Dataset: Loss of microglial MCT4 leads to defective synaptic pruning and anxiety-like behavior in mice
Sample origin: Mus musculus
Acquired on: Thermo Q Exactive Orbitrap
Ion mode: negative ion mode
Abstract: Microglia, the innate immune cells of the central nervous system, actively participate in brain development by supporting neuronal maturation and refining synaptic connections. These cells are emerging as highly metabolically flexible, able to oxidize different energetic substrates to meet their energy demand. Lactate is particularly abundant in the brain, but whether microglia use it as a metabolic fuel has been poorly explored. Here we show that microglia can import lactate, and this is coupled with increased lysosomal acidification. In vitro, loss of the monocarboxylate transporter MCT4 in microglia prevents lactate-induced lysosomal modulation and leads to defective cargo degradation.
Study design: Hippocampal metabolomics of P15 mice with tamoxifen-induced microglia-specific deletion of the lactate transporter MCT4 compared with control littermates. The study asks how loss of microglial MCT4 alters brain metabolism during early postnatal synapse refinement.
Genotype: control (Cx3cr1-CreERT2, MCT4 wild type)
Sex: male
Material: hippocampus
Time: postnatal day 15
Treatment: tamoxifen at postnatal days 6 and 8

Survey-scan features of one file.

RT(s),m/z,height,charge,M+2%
219,106.036,4.1e4,-,-
219,84.027,2.4e4,-,-
219,128.011,2.4e4,-,-
219,121.003,1.5e4,-,-
219,107.995,1.2e4,-,-
219,106.045,1.1e4,-,-
219,238.084,9.8e3,-,-
219,145.038,9.7e3,-,-
219,250.084,8.7e3,-,-
219,176.093,8.2e3,-,-
219,227.092,7.8e3,-,-
219,77.013,7.4e3,-,-
219,105.008,7.2e3,-,-
219,148.070,6.6e3,-,-
219,278.116,6.6e3,-,-
219,123.066,6.5e3,-,-
219,254.116,6.2e3,-,-
219,654.461,6.1e3,-,-
219,841.533,9.4e3,-,-
220,237.089,2.1e4,-,-
220,202.072,2.0e4,-,-
220,134.054,1.5e4,-,-
220,241.084,8.4e3,-,-
220,201.052,6.7e3,-,-
220,590.338,6.5e3,-,-
220,226.073,5.9e3,-,-
220,237.053,5.4e3,-,-
220,154.061,5.2e3,-,-
220,160.014,1.5e4,-,-
220,197.046,6.8e3,-,-
222,121.028,7.0e4,-,-
222,134.864,1.7e4,-,-
222,158.870,1.9e4,-,-
222,160.867,1.6e4,-,-
222,149.904,9.3e3,-,-
222,147.945,8.6e3,-,-
222,136.862,8.1e3,-,-
223,130.930,2.1e4,-,-
224,593.372,6.9e4,1,-
224,98.023,5.4e4,-,-
224,248.080,5.2e4,2,-
224,365.164,4.6e4,-,-
224,425.185,4.2e4,-,-
224,617.482,4.0e4,1,-
224,112.998,3.5e4,-,-
224,611.383,3.1e4,-,-
224,407.265,3.0e4,-,-
224,461.349,2.6e4,-,-
224,641.570,2.3e4,-,-
224,107.922,2.1e4,-,-
224,164.034,2.0e4,-,-
224,241.217,2.0e4,-,-
224,269.248,1.7e4,-,-
224,653.459,1.6e4,-,-
224,297.243,1.4e4,-,-
224,403.288,1.4e4,-,-
224,227.068,1.2e4,-,-
224,211.097,1.0e4,-,-
224,245.103,9.6e4,-,-
224,677.549,9.6e4,1,-
224,762.505,9.5e4,1,-
224,814.538,8.1e4,1,-
224,838.537,8.0e4,1,61
224,687.578,7.8e4,1,20
224,742.539,7.8e4,1,24
224,750.544,7.7e4,1,-
224,277.051,7.3e4,-,-
224,818.591,7.3e4,1,-
224,101.023,6.5e4,-,-
224,443.242,6.4e4,1,30
224,187.060,5.7e4,-,-
224,200.985,5.5e4,-,-
224,241.011,5.3e4,-,-
224,97.064,4.9e4,-,-
224,788.518,4.9e4,1,-
224,257.103,4.7e4,-,-
224,844.607,4.7e4,1,-
224,273.134,4.6e4,-,-
224,213.076,4.1e4,-,-
224,229.107,4.1e4,-,-
224,403.324,3.8e4,1,-
224,227.092,3.7e4,-,-
224,834.529,3.6e4,-,-
224,241.108,3.6e4,-,-
224,180.033,3.6e4,-,-
224,173.056,3.5e4,-,-
224,243.087,3.4e4,-,-
224,99.044,3.4e4,-,-
224,231.123,3.3e4,-,-
224,716.523,3.3e4,-,-
224,240.077,3.3e4,-,-
224,125.059,3.3e4,-,-
224,289.129,3.2e4,-,-
224,738.508,3.1e4,-,-
224,203.055,3.1e4,-,-
224,229.071,3.0e4,-,-
224,217.107,3.0e4,-,-
224,217.071,3.0e4,-,-
224,804.574,2.9e4,-,-
224,255.087,2.9e4,-,-
224,253.217,2.9e4,-,-
224,453.270,2.9e4,-,-
224,449.294,2.9e4,-,-
224,315.145,2.8e4,-,-
224,760.490,2.8e4,-,-
224,882.528,2.7e4,1,-
224,114.018,2.6e4,-,-
224,275.113,2.6e4,-,-
224,271.119,2.6e4,-,-
224,287.113,2.6e4,-,-
224,359.171,2.5e4,-,-
224,139.937,2.5e4,-,-
224,834.505,2.5e4,1,-
224,419.151,2.4e4,-,-
224,237.098,2.4e4,-,-
224,169.086,2.4e4,-,-
224,102.018,2.4e4,-,-
224,547.421,2.4e4,-,-
224,222.120,2.4e4,-,-
224,111.007,2.3e4,-,-
224,239.092,2.3e4,-,-
224,317.124,2.2e4,-,-
224,579.357,2.2e4,-,-
224,185.045,2.1e4,-,-
224,199.060,2.1e4,-,-
224,161.099,2.1e4,-,-
224,371.137,2.1e4,-,-
224,279.233,2.1e4,-,-
224,112.014,2.1e4,-,-
224,299.150,2.0e4,-,-
224,331.139,2.0e4,-,-
224,816.578,2.0e4,-,-
224,155.070,1.9e4,-,-
224,259.082,1.9e4,-,-
224,299.113,1.9e4,-,-
224,285.098,1.9e4,-,-
224,247.118,1.9e4,-,-
224,79.956,1.8e4,-,-
224,154.050,1.8e4,-,-
224,345.155,1.8e4,-,-
224,155.978,1.8e4,-,-
224,329.160,1.7e4,-,-
224,329.124,1.7e4,-,-
224,245.066,1.7e4,-,-
224,113.059,1.6e4,-,-
224,301.094,1.6e4,-,-
224,233.102,1.6e4,-,-
224,261.098,1.5e4,-,-
224,300.100,1.5e4,-,-
224,152.001,1.5e4,-,-
224,786.505,1.5e4,-,-
224,343.140,1.5e4,-,-
224,303.108,1.5e4,-,-
224,287.150,1.4e4,-,-
224,271.082,1.4e4,-,-
224,878.497,1.4e4,-,-
224,183.102,1.4e4,-,-
224,139.075,1.4e4,-,-
224,125.023,1.4e4,-,-
224,317.160,1.4e4,-,-
224,373.186,1.4e4,-,-
224,189.039,1.4e4,-,-
224,111.044,1.3e4,-,-
224,313.129,1.3e4,-,-
224,123.044,1.3e4,-,-
224,297.134,1.3e4,-,-
224,190.990,1.3e4,-,-
224,421.148,1.2e4,-,-
224,139.039,1.2e4,-,-
224,225.113,1.2e4,-,-
224,145.025,1.2e4,-,-
224,598.496,1.2e4,-,-
224,794.546,1.2e4,-,-
224,126.055,1.2e4,-,-
224,199.169,1.1e4,-,-
224,357.155,1.0e4,-,-
225,850.559,7.6e4,1,-
225,285.083,6.4e4,-,-
225,306.040,5.4e4,-,-
225,890.591,5.1e4,1,-
225,259.118,4.9e4,-,-
225,273.098,4.1e4,-,-
225,131.070,2.2e4,-,-
225,301.129,1.9e4,-,-
225,269.103,1.8e4,-,-
225,189.076,1.7e4,-,-
225,285.134,1.6e4,-,-
225,480.309,1.6e4,-,-
225,197.081,1.3e4,-,-
225,153.091,1.2e4,-,-
225,219.175,1.2e4,-,-
225,151.039,1.1e4,-,-
225,167.070,9.9e3,-,-
225,842.591,9.5e3,-,-
225,313.165,9.5e3,-,-
225,580.361,4.7e4,1,-
225,134.887,3.8e4,-,-
225,242.985,3.5e4,-,-
225,137.034,3.3e4,-,-
225,199.097,3.2e4,-,-
